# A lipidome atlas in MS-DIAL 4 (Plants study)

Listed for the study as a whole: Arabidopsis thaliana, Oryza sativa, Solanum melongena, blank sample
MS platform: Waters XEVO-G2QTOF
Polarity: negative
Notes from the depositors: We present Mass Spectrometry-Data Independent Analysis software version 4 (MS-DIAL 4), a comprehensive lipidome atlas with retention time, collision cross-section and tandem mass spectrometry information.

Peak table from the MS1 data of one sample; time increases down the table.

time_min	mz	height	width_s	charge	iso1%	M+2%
0.11	255.821	7.4e2	2	-	-	-
0.12	180.840	1.2e3	7	-	-	-
0.15	206.974	1.0e3	4	-	-	-
0.25	341.109	1.1e4	6	1	15	-
0.25	563.143	2.3e3	7	1	32	-
0.25	769.203	1.9e3	6	1	34	-
0.26	491.122	1.1e4	7	1	24	6
0.26	823.233	5.9e3	5	1	46	16
0.26	387.116	5.1e3	6	1	14	-
0.26	861.249	3.3e3	7	1	44	19
0.26	781.223	2.1e3	5	-	-	-
0.26	739.199	1.4e3	7	-	-	-
0.26	179.056	1.2e3	4	-	-	-
0.26	471.079	1.1e3	6	-	-	-
0.27	153.019	3.1e3	7	-	-	-
0.27	112.988	2.7e3	6	-	-	-
0.27	687.191	1.9e3	8	1	33	-
0.27	733.200	1.8e3	4	1	33	-
0.27	699.161	1.7e3	5	-	-	-
0.27	219.015	1.4e3	5	-	-	-
0.27	129.019	1.1e3	6	-	-	-
0.27	355.103	1.0e3	7	-	-	-
0.30	173.009	9.4e3	6	1	7	-
0.30	525.142	6.6e3	9	1	33	6
0.30	142.999	3.3e3	6	-	-	-
0.30	503.085	1.7e3	4	-	-	-
0.30	447.096	1.3e3	8	1	31	-
0.30	219.052	1.1e3	6	-	-	-
0.32	137.024	2.3e3	6	-	-	-
0.32	579.135	9.1e2	8	-	-	-
0.32	495.134	8.4e2	8	-	-	-
0.32	226.997	8.1e2	4	-	-	-
0.34	176.843	2.0e3	20	-	-	-
0.34	579.142	7.6e2	10	-	-	-
0.35	329.067	3.4e4	8	1	20	5
0.35	178.842	2.7e3	82	-	-	-
0.35	588.136	1.2e3	4	1	33	-
0.35	392.064	1.1e3	3	-	-	-
0.35	855.217	9.4e2	6	-	-	-
0.35	659.145	8.3e2	6	-	-	-
0.37	299.055	1.0e3	4	-	-	-
0.38	269.045	8.2e2	4	-	-	-
0.41	180.923	7.4e2	2	-	-	-
0.42	206.974	1.1e3	3	-	-	-
0.42	146.941	8.5e2	3	-	-	-
0.43	699.174	7.3e2	7	-	-	-
0.43	213.150	1.4e3	5	-	-	-
0.44	178.978	8.6e2	6	-	-	-
0.46	180.840	1.5e3	20	-	-	-
0.47	144.923	8.6e2	2	-	-	-
0.54	219.846	1.3e3	16	-	-	-
0.54	257.819	8.2e2	6	-	-	-
0.55	221.842	8.4e2	7	-	-	-
0.59	221.844	8.9e2	4	-	-	-
0.72	219.847	1.2e3	6	-	-	-
0.74	255.821	7.5e2	4	-	-	-
0.83	219.847	1.3e3	2	-	-	-
0.84	257.818	7.7e2	6	-	-	-
0.86	221.842	9.0e2	14	-	-	-
0.91	180.838	9.3e2	2	-	-	-
0.92	219.844	1.1e3	9	-	-	-
0.99	219.846	1.3e3	11	-	-	-
1.07	221.844	8.2e2	6	-	-	-
1.21	180.840	1.0e3	19	-	-	-
1.24	221.843	8.7e2	11	-	-	-
1.25	721.365	1.1e3	6	1	48	-
1.35	180.839	1.2e3	12	-	-	-
1.40	221.843	8.2e2	14	-	-	-
1.41	219.846	1.2e3	14	-	-	-
1.46	257.819	8.4e2	4	-	-	-
1.47	255.822	9.2e2	13	-	-	-
1.49	559.315	2.6e3	4	-	-	-
1.51	560.320	8.6e2	4	-	-	-
1.62	255.826	8.3e2	3	-	-	-
1.63	180.841	1.1e3	5	-	-	-
1.64	257.820	9.1e2	13	-	-	-
1.64	221.841	8.4e2	3	-	-	-
1.65	144.923	1.0e3	4	-	-	-
1.72	476.278	7.7e2	2	1	22	-
1.77	180.842	8.5e2	5	-	-	-
1.78	221.844	7.7e2	3	-	-	-
1.80	180.839	1.1e3	9	-	-	-
1.82	485.284	2.1e3	4	1	30	-
1.85	255.822	1.0e3	19	-	-	-
1.85	221.842	1.2e3	5	-	-	-
1.87	540.332	7.8e2	4	-	-	-
1.91	219.847	8.8e2	3	-	-	-
1.91	452.279	7.3e2	3	-	-	-
1.92	144.922	9.0e2	7	-	-	-
1.95	255.820	9.8e2	3	-	-	-
2.00	180.840	1.1e3	4	-	-	-
2.01	257.820	9.7e2	18	-	-	-
2.02	257.818	8.6e2	11	-	-	-
2.03	969.471	8.8e2	3	-	-	-
2.03	934.505	9.6e2	4	-	-	-
2.04	917.513	6.9e3	4	1	46	20
2.05	1031.490	8.8e2	3	1	88	33
2.05	907.482	1.5e3	3	1	62	41
2.06	109.040	1.5e3	15	-	-	-
2.06	871.513	7.8e2	4	-	-	-
2.08	144.923	9.3e2	18	-	-	-
2.09	255.821	9.7e2	5	-	-	-
2.11	221.842	8.1e2	10	-	-	-
2.14	610.374	1.6e4	4	1	34	8
2.15	600.347	1.1e3	5	-	-	-
2.15	493.291	7.9e2	4	-	-	-
2.19	473.285	1.8e3	3	1	33	-
2.21	255.824	9.5e2	12	-	-	-
2.23	219.845	1.3e3	10	-	-	-
2.24	257.818	8.3e2	2	-	-	-
2.27	322.716	9.0e2	1	-	-	-
2.28	180.840	1.1e3	32	-	-	-
2.31	755.461	2.4e4	4	1	47	12
2.31	745.432	5.7e3	4	1	49	54
2.31	772.451	4.9e3	4	1	48	-
2.31	869.440	4.4e3	4	1	56	-
2.31	807.423	1.8e3	4	1	50	-
2.31	709.459	1.1e3	4	-	-	-
2.31	748.430	1.1e3	4	-	-	-
2.31	827.383	8.2e2	3	-	-	-
2.32	823.444	1.3e3	4	-	-	-
2.32	827.399	7.3e2	3	-	-	-
2.37	255.823	9.9e2	9	-	-	-
2.37	1013.572	7.4e2	5	-	-	-
2.37	159.976	7.4e2	4	-	-	-
2.39	406.146	8.7e2	4	1	34	-
2.40	277.217	7.9e3	3	1	18	-
2.40	377.146	7.5e2	3	-	-	-
2.40	396.117	9.7e2	3	-	-	-
2.40	378.147	9.5e2	3	-	-	-
2.41	257.821	1.1e3	7	-	-	-
2.43	144.923	1.1e3	14	1	14	-
2.44	645.418	3.6e3	3	1	52	12
2.44	176.841	1.2e3	2	-	-	-
2.45	662.415	7.7e2	2	-	-	-
2.45	635.389	9.1e2	3	-	-	-
2.47	869.473	1.7e3	4	1	47	-
2.47	853.482	8.4e2	5	1	34	-
2.48	101.935	8.8e2	1	-	-	-
2.48	144.924	8.6e2	6	-	-	-
2.49	895.530	9.8e2	3	1	62	13
2.56	757.477	1.9e3	4	-	-	-
2.57	645.416	1.9e3	4	1	51	-
2.58	635.388	9.1e2	3	-	-	-
2.59	221.845	7.4e2	3	-	-	-
2.62	867.508	9.2e2	4	1	75	-
2.63	851.518	1.7e3	9	1	60	-
2.64	219.845	1.1e3	6	-	-	-
2.66	144.922	1.0e3	11	-	-	-
2.66	868.498	7.7e2	2	-	-	-
2.69	279.233	6.7e3	4	1	23	-
2.69	797.472	1.1e3	3	1	35	-
2.71	987.545	9.2e2	5	-	-	-
2.71	997.575	3.6e3	5	1	52	-
2.71	645.410	9.4e2	4	-	-	-
2.72	180.840	1.1e3	14	-	-	-
2.72	645.422	1.0e3	3	-	-	-
2.72	995.571	8.4e2	2	-	-	-
2.73	1013.571	7.9e3	4	1	55	25
2.73	967.567	4.4e3	5	1	56	22
2.73	1065.539	1.0e3	4	-	-	-
2.74	1003.546	2.4e3	5	1	44	50
2.75	1030.564	7.4e2	4	1	80	-
2.75	1127.548	1.0e3	4	1	62	46
2.75	1066.530	8.2e2	4	1	52	-
2.76	1005.532	1.1e3	5	-	-	-
2.80	831.496	1.1e3	6	1	55	-
2.81	848.491	1.7e3	3	-	-	-
2.82	773.463	1.1e3	4	1	48	-
2.83	847.490	2.3e3	4	-	-	-
2.83	849.497	7.5e2	3	-	-	-
2.87	944.585	1.4e3	3	1	50	17
2.90	257.820	8.9e2	9	-	-	-
2.91	100.933	4.0e3	81	1	12	-
2.91	180.840	9.3e2	16	-	-	-
2.91	255.821	8.6e2	4	-	-	-
2.91	219.846	8.4e2	7	-	-	-
2.92	255.233	5.3e3	3	1	15	-
2.92	856.536	3.1e3	4	1	60	-
2.92	355.161	1.3e3	3	-	-	-
2.92	221.840	7.3e2	3	-	-	-
2.93	356.165	1.2e3	3	-	-	-
2.93	158.975	3.9e3	46	1	17	-
2.96	827.491	1.3e3	6	1	41	-
2.98	835.523	1.1e4	6	1	47	17
2.98	805.511	4.5e3	6	1	59	-
2.98	869.506	1.9e3	6	1	33	-
2.98	919.500	9.7e2	6	-	-	-
2.98	787.503	9.1e2	6	1	38	69
2.99	851.518	2.2e4	5	1	55	18
2.99	965.495	4.7e3	4	1	64	29
2.99	841.490	4.4e3	6	1	57	60
2.99	868.509	3.3e3	6	1	54	19
2.99	833.509	1.9e3	5	1	44	-
2.99	865.534	8.9e2	3	-	-	-
2.99	887.491	8.2e2	7	-	-	-
2.99	923.450	7.3e2	4	-	-	-
3.01	949.500	2.7e3	6	1	58	-
3.01	825.494	2.6e3	7	1	63	-
3.01	903.490	2.0e3	6	-	-	-
